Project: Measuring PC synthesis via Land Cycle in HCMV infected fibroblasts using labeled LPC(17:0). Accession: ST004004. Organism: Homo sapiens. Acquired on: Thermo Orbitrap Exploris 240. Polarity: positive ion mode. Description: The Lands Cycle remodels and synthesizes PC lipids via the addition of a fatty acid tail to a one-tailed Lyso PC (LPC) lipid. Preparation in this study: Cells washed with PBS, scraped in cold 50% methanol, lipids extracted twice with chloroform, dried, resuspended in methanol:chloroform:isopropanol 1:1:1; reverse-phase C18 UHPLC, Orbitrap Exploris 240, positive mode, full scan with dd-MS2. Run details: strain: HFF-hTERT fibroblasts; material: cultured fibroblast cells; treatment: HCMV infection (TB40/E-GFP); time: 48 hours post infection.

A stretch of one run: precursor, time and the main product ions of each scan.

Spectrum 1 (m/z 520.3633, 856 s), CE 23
<mzs>82.0448 96.0491 111.9833 186.9528 263.2712 423.8500 463.8535 468.1337</mzs>
<intensities>0.78 0.74 0.93 0.77 0.90 1.00 0.77 0.78</intensities>

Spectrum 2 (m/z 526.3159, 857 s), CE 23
<mzs>89.0597 107.9666 177.1126 207.7704 284.8870 327.2005 441.2245</mzs>
<intensities>0.37 0.33 0.23 0.25 0.29 0.46 1.00</intensities>

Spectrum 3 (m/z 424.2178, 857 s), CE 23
<mzs>111.0891 255.9658 424.2167</mzs>
<intensities>0.03 0.04 1.00</intensities>

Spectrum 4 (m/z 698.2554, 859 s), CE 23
<mzs>102.1277 103.9951 120.8821 131.1403 200.0404 208.1146 221.0852 239.0948 295.1034 304.9277 369.1227 423.9055 448.9728 456.3686 461.3306 470.4968 509.4563</mzs>
<intensities>1.00 0.15 0.15 0.14 0.13 0.15 0.28 0.25 0.36 0.13 0.47 0.13 0.15 0.14 0.13 0.12 0.39</intensities>

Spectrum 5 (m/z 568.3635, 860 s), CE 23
<mzs>99.0488 132.0344 250.0899 483.2716 487.3296</mzs>
<intensities>0.36 0.35 0.36 1.00 0.38</intensities>

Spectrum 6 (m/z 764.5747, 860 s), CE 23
<mzs>85.1011 102.1277 243.0538 469.8464 503.2016 588.9501 607.3906 612.4210 663.4496</mzs>
<intensities>0.04 1.00 0.04 0.04 0.04 0.04 0.13 0.05 0.20</intensities>

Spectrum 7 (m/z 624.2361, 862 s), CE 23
<mzs>74.0050 80.8678 98.1094 113.8998 157.8166 175.0454 239.0945 468.1712 484.7838</mzs>
<intensities>0.45 0.39 0.44 0.40 0.42 0.48 1.00 0.42 0.46</intensities>

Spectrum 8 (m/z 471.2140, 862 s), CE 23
<mzs>101.9455 107.8966 122.0691 148.8308 167.0733 173.2105 184.8185 269.1493 357.3787 471.2142</mzs>
<intensities>0.03 0.03 0.03 0.03 0.02 0.03 0.03 0.03 0.03 1.00</intensities>

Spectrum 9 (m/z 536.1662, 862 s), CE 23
<mzs>106.1258 159.0493 178.1199 201.0649 281.0505 299.0616 415.0374</mzs>
<intensities>0.24 0.23 0.21 0.24 0.27 1.00 0.67</intensities>

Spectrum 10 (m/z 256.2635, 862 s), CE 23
<mzs>256.1855 256.2632</mzs>
<intensities>0.01 1.00</intensities>

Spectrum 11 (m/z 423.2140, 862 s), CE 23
<mzs>89.0596 99.9757 200.2521 423.2141</mzs>
<intensities>0.01 0.01 0.01 1.00</intensities>

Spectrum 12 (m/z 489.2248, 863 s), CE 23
<mzs>83.9887 111.0513 202.0656 261.3192 377.1877 433.2499 489.2252</mzs>
<intensities>0.01 0.01 0.02 0.01 0.02 0.02 1.00</intensities>

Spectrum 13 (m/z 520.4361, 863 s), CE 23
<mzs>76.9575 202.0658 225.9654 234.2149 330.7974 376.4239</mzs>
<intensities>0.36 1.00 0.38 0.41 0.39 0.43</intensities>

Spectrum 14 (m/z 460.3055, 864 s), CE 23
<mzs>171.9163 183.0435 297.2098 450.2322</mzs>
<intensities>0.89 0.85 0.93 1.00</intensities>

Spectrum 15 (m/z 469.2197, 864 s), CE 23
<mzs>50.0307 52.9091 119.0969 156.8167 420.0202 469.2191</mzs>
<intensities>0.03 0.03 0.03 0.03 0.04 1.00</intensities>

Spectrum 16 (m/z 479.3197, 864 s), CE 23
<mzs>159.8544 209.7514 398.4583 416.9454</mzs>
<intensities>0.94 0.90 1.00 0.99</intensities>

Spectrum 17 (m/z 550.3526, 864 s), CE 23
<mzs>62.8856 152.9143 252.9728 261.0181</mzs>
<intensities>0.74 1.00 0.81 0.83</intensities>

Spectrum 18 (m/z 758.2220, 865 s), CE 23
<mzs>98.0339 149.0451 167.0555 221.0849 225.0433 239.0951 281.0512 295.1039 299.0617 313.1162 341.0186 355.0705 359.0282 415.0371 429.0885 503.1080 519.3692 758.2178</mzs>
<intensities>0.04 0.09 0.10 0.17 0.11 0.14 0.30 0.05 1.00 0.04 0.06 0.32 0.34 0.36 0.65 0.47 0.04 0.09</intensities>

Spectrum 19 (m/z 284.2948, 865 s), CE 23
<mzs>284.2946</mzs>
<intensities>1.00</intensities>

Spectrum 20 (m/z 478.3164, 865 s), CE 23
<mzs>85.0402 287.0783 296.2816 322.0924 436.3336</mzs>
<intensities>1.00 0.80 0.87 0.94 0.98</intensities>

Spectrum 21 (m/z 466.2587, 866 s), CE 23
<mzs>55.9996 82.9571 142.9421 202.0656 288.1003 343.7435</mzs>
<intensities>0.46 0.51 0.48 1.00 0.52 0.50</intensities>

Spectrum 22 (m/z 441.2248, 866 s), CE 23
<mzs>202.0656 441.2245</mzs>
<intensities>0.01 1.00</intensities>

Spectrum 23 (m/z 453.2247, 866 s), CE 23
<mzs>50.0548 57.0698 81.0698 91.0600 127.1113 132.9961 153.0816 155.1431 234.1270 274.9790 338.0971 362.1126 368.1371 453.2240</mzs>
<intensities>0.03 0.05 0.07 0.04 0.04 0.04 0.03 0.05 0.04 0.04 0.03 0.03 0.04 1.00</intensities>

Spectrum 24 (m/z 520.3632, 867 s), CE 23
<mzs>120.0605 121.1326 121.8420 265.8221 288.9076 373.0059</mzs>
<intensities>0.87 0.93 0.86 0.95 0.91 1.00</intensities>

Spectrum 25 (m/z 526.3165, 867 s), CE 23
<mzs>62.9109 96.8702 107.9665 300.1116 315.1235 327.2027 420.8768 441.2236 474.3855</mzs>
<intensities>0.25 0.21 0.25 0.22 0.20 0.47 0.24 1.00 0.21</intensities>

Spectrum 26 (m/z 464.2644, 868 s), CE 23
<mzs>138.0889 165.2065 201.0123 202.0656 206.9006 287.9479 363.0916</mzs>
<intensities>0.49 0.51 0.46 1.00 0.51 0.61 0.58</intensities>

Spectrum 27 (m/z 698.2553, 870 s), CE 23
<mzs>102.1277 107.9676 221.0838 239.0965 295.1040 362.2034 369.1220 390.7952 509.4570</mzs>
<intensities>1.00 0.21 0.33 0.38 0.27 0.18 0.47 0.19 0.64</intensities>

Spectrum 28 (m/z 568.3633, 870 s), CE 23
<mzs>136.0311 195.8306 202.0889 284.0508 437.1267 439.0891 483.2707 508.1258 535.8135</mzs>
<intensities>0.42 0.44 0.75 0.39 0.46 0.44 1.00 0.39 0.37</intensities>

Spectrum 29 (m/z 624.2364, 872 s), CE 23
<mzs>95.9949 230.2591 288.1743 295.1039 337.0587 516.2164 516.9353 561.7115</mzs>
<intensities>0.68 0.79 0.69 1.00 0.72 0.68 0.67 0.74</intensities>

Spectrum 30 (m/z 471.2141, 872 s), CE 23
<mzs>50.9310 52.9272 277.0813 290.0071 402.4443 471.2142</mzs>
<intensities>0.03 0.03 0.03 0.03 0.03 1.00</intensities>

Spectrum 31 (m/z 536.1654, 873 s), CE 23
<mzs>61.0002 67.0040 85.0725 107.8765 162.8497 210.1570 224.0564 246.2454 281.0504 299.0617 360.6869 368.8153 415.0376 451.8369</mzs>
<intensities>0.18 0.19 0.18 0.16 0.19 0.16 0.19 0.18 0.29 1.00 0.18 0.18 0.40 0.20</intensities>

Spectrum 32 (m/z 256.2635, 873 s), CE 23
<mzs>256.1857 256.2632</mzs>
<intensities>0.01 1.00</intensities>

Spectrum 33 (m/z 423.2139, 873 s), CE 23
<mzs>70.0025 89.0597 125.0673 128.9277 202.0658 247.2114 249.0598 280.8086 396.1754 423.2141</mzs>
<intensities>0.01 0.02 0.01 0.01 0.02 0.01 0.01 0.01 0.01 1.00</intensities>

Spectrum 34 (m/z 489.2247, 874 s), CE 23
<mzs>77.9020 90.8958 95.8654 155.8907 166.8709 202.0657 286.0271 301.2140 320.7759 377.1878 402.7080 418.2322 418.9968 433.2498 489.2250</mzs>
<intensities>0.01 0.01 0.01 0.01 0.01 0.01 0.01 0.01 0.01 0.02 0.01 0.01 0.01 0.01 1.00</intensities>

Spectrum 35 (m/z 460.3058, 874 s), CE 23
<mzs>56.4282 89.6078 90.3131 92.6936 98.7277 194.3976 205.7671</mzs>
<intensities>0.98 0.82 0.88 1.00 0.81 0.85 0.91</intensities>

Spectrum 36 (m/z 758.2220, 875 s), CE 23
<mzs>108.0204 149.0451 167.0552 221.0845 225.0432 239.0952 281.0508 295.1031 299.0615 341.0186 355.0699 359.0287 369.1219 415.0367 429.0883 454.8623 503.1071 758.2247</mzs>
<intensities>0.04 0.11 0.08 0.16 0.09 0.20 0.30 0.10 1.00 0.07 0.45 0.42 0.05 0.44 0.68 0.04 0.63 0.09</intensities>

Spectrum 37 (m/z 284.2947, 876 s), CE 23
<mzs>284.2947</mzs>
<intensities>1.00</intensities>

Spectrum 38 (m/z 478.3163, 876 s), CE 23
<mzs>61.9110 70.0983 105.0056 127.9936 135.9880 161.9921 280.1519</mzs>
<intensities>1.00 0.90 0.94 0.79 0.95 0.89 0.83</intensities>

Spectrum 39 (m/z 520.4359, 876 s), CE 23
<mzs>80.0381 91.1057 146.1383 175.0057 189.8449 206.0104 231.9817 233.0990 258.0331 267.8608 284.1642</mzs>
<intensities>0.79 0.76 0.86 0.77 0.74 0.75 0.87 0.94 0.78 0.87 1.00</intensities>

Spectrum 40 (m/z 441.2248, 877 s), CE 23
<mzs>308.6665 441.2243</mzs>
<intensities>0.01 1.00</intensities>

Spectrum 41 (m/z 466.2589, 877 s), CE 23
<mzs>101.0055 224.7488 244.9103 368.2596</mzs>
<intensities>1.00 0.92 0.95 0.93</intensities>

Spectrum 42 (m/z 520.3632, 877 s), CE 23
<mzs>92.8677 104.9926 108.9656 109.0653 173.2048</mzs>
<intensities>0.94 0.92 1.00 0.86 0.89</intensities>

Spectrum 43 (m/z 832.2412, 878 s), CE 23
<mzs>102.1282 221.0843 239.0953 281.0518 299.0607 355.0702 359.0288 415.0344 429.0896 630.1824 630.2477</mzs>
<intensities>0.06 0.09 0.25 0.11 0.29 1.00 0.07 0.16 0.10 0.07 0.08</intensities>

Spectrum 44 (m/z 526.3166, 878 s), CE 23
<mzs>59.5715 60.7728 61.7531 75.6810 118.4041 149.6704 240.7231 288.6458 327.2011 441.2234</mzs>
<intensities>0.15 0.16 0.17 0.16 0.17 0.16 0.16 0.20 0.52 1.00</intensities>

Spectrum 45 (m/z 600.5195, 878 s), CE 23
<mzs>64.9772 78.0428 156.9324 415.2526 427.4652 448.7345 505.2746 512.8463 533.2527 561.6658</mzs>
<intensities>0.89 0.88 0.88 0.97 0.82 0.81 0.92 0.87 0.93 1.00</intensities>

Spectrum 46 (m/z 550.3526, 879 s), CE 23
<mzs>99.1005 99.1047 205.9672 246.7513 274.1852 288.1159 382.2017 478.5524 503.5968</mzs>
<intensities>0.89 0.87 0.97 0.94 1.00 0.95 0.88 0.92 0.92</intensities>

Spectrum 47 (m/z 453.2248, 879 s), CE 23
<mzs>71.0855 81.0699 95.0855 99.0803 100.0202 183.1737 195.7732 273.1598 297.2091 372.1683 453.2245</mzs>
<intensities>0.05 0.08 0.04 0.04 0.04 0.04 0.03 0.03 0.03 0.04 1.00</intensities>

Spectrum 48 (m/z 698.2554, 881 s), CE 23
<mzs>86.9458 102.1276 105.0837 129.8389 145.8177 225.8567 239.0954 279.2691 295.1045 333.0029 369.1220 395.9767 397.3304 425.3612 467.3686 481.4246 509.4560 537.4909</mzs>
<intensities>0.14 1.00 0.15 0.13 0.15 0.15 0.28 0.16 0.23 0.17 0.30 0.15 0.21 0.19 0.15 0.22 0.39 0.25</intensities>

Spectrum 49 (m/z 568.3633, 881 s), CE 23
<mzs>102.1318 110.9523 265.1323 435.2795 437.1256 446.0186 483.2706 502.7355</mzs>
<intensities>0.30 0.34 0.31 0.32 0.40 0.36 1.00 0.33</intensities>

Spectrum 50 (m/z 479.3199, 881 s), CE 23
<mzs>56.0358 135.1038 141.9947 149.9178 202.0890 299.3558</mzs>
<intensities>0.50 0.49 0.47 0.49 1.00 0.46</intensities>

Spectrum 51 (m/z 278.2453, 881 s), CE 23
<mzs>60.0455 71.9472 80.9479 105.1219 149.0236 181.1129 272.2292 278.2454</mzs>
<intensities>0.11 0.11 0.15 0.12 0.21 0.11 0.12 1.00</intensities>

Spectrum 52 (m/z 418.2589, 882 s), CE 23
<mzs>77.0490 116.8379 155.9935 184.9965 191.2470 305.9683 418.2592</mzs>
<intensities>0.79 0.62 0.64 0.65 0.66 0.65 1.00</intensities>

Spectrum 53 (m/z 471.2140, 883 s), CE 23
<mzs>56.9012 136.1732 211.2018 237.1333 366.2269 405.3219 471.2141</mzs>
<intensities>0.03 0.02 0.03 0.03 0.03 0.03 1.00</intensities>

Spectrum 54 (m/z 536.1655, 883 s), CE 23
<mzs>100.0320 149.0460 186.0981 281.0503 290.9247 299.0620 415.0362 503.1070</mzs>
<intensities>0.25 0.30 0.28 0.42 0.28 1.00 0.52 0.56</intensities>

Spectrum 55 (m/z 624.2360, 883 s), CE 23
<mzs>120.9011 206.2093 295.1052 295.1911</mzs>
<intensities>0.84 0.78 1.00 0.84</intensities>

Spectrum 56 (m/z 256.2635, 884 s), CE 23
<mzs>256.1858 256.2631</mzs>
<intensities>0.01 1.00</intensities>

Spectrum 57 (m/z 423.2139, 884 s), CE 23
<mzs>57.0078 86.9272 89.0597 89.9215 122.9099 133.0858 174.1887 178.9595 187.9880 342.3517 423.2140</mzs>
<intensities>0.01 0.01 0.02 0.01 0.01 0.01 0.01 0.01 0.01 0.01 1.00</intensities>

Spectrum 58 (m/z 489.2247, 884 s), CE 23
<mzs>62.0570 67.9514 102.9027 104.9299 377.1881 433.2498 489.2252</mzs>
<intensities>0.01 0.01 0.01 0.01 0.02 0.02 1.00</intensities>

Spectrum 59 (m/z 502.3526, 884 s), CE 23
<mzs>113.0688 281.0513 291.8206 299.0613 319.9844 387.4107 407.3815</mzs>
<intensities>0.34 0.35 0.34 1.00 0.41 0.35 0.31</intensities>

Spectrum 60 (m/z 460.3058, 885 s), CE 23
<mzs>82.0092 82.9450 100.8880 144.1547 160.0976 223.0297 242.9160 250.1857 419.7752 437.3742</mzs>
<intensities>0.92 0.98 0.78 1.00 0.97 0.87 0.79 0.93 0.98 0.90</intensities>

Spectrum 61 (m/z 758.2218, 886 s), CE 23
<mzs>120.1281 149.0451 167.0556 221.0848 225.0439 239.0948 281.0507 295.1038 299.0615 341.0177 355.0698 359.0282 415.0361 429.0880 503.1071 676.5703 739.0731 758.2229</mzs>
<intensities>0.04 0.10 0.10 0.12 0.09 0.20 0.25 0.06 1.00 0.08 0.50 0.41 0.46 0.67 0.56 0.04 0.04 0.06</intensities>

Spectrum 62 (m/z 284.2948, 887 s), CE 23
<mzs>284.2945</mzs>
<intensities>1.00</intensities>

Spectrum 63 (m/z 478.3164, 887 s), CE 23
<mzs>101.9495 102.1314 113.1481 114.9395 133.0687 251.7509 256.1910 417.6985 447.0231</mzs>
<intensities>0.86 0.92 0.88 0.84 0.89 0.98 0.91 0.90 1.00</intensities>

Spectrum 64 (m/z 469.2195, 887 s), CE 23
<mzs>315.8131 378.7144 469.2193</mzs>
<intensities>0.03 0.03 1.00</intensities>

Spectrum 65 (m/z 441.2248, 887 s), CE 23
<mzs>441.2245 441.2925</mzs>
<intensities>1.00 0.09</intensities>

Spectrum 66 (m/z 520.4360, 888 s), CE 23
<mzs>56.0348 62.0307 79.1068 126.1105 131.8828 247.9190 279.0738 345.7765 493.1708</mzs>
<intensities>1.00 0.92 0.92 0.97 0.95 0.88 0.95 0.89 0.96</intensities>

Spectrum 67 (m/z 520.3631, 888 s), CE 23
<mzs>56.9954 62.9075 154.0149 155.1418 227.0247 260.1333 274.1523 431.3921</mzs>
<intensities>0.94 0.88 0.97 0.93 0.92 1.00 0.93 0.96</intensities>

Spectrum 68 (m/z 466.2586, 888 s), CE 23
<mzs>54.9629 148.0383 189.0782 354.3633 381.1660</mzs>
<intensities>0.68 0.76 0.70 0.85 1.00</intensities>

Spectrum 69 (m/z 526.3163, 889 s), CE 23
<mzs>98.9926 133.0859 327.2011 441.2228</mzs>
<intensities>0.20 0.39 0.48 1.00</intensities>

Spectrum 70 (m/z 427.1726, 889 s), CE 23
<mzs>103.0847 135.9294 155.1428 292.6872 307.0223 312.9572 427.1726</mzs>
<intensities>0.01 0.02 0.02 0.02 0.02 0.02 1.00</intensities>

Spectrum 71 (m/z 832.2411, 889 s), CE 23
<mzs>99.9978 203.1750 221.0846 239.0950 281.0509 299.0615 355.0701 379.4267 415.0365 429.0892 489.0521 503.1065 717.4954</mzs>
<intensities>0.06 0.07 0.16 0.16 0.16 0.37 1.00 0.07 0.09 0.12 0.09 0.10 0.07</intensities>

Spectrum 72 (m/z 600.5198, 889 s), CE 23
<mzs>85.9952 92.9559 202.0657 227.1974 251.2646 415.2544 452.8035 519.0004</mzs>
<intensities>0.61 0.74 1.00 0.65 0.65 0.84 0.72 0.68</intensities>

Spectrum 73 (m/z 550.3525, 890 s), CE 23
<mzs>79.9552 103.8664 139.9868 146.9189 169.1024 196.9542 256.0119 304.0935 327.7344 427.8317</mzs>
<intensities>1.00 1.00 0.97 0.91 0.94 0.98 0.89 1.00 0.92 0.95</intensities>

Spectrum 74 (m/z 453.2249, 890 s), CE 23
<mzs>54.0788 57.0699 71.0855 81.0698 95.0857 109.1012 124.1009 128.9614 155.1432 162.0637 188.0191 414.6707 453.2242</mzs>
<intensities>0.03 0.06 0.03 0.06 0.05 0.04 0.03 0.03 0.03 0.03 0.03 0.03 1.00</intensities>
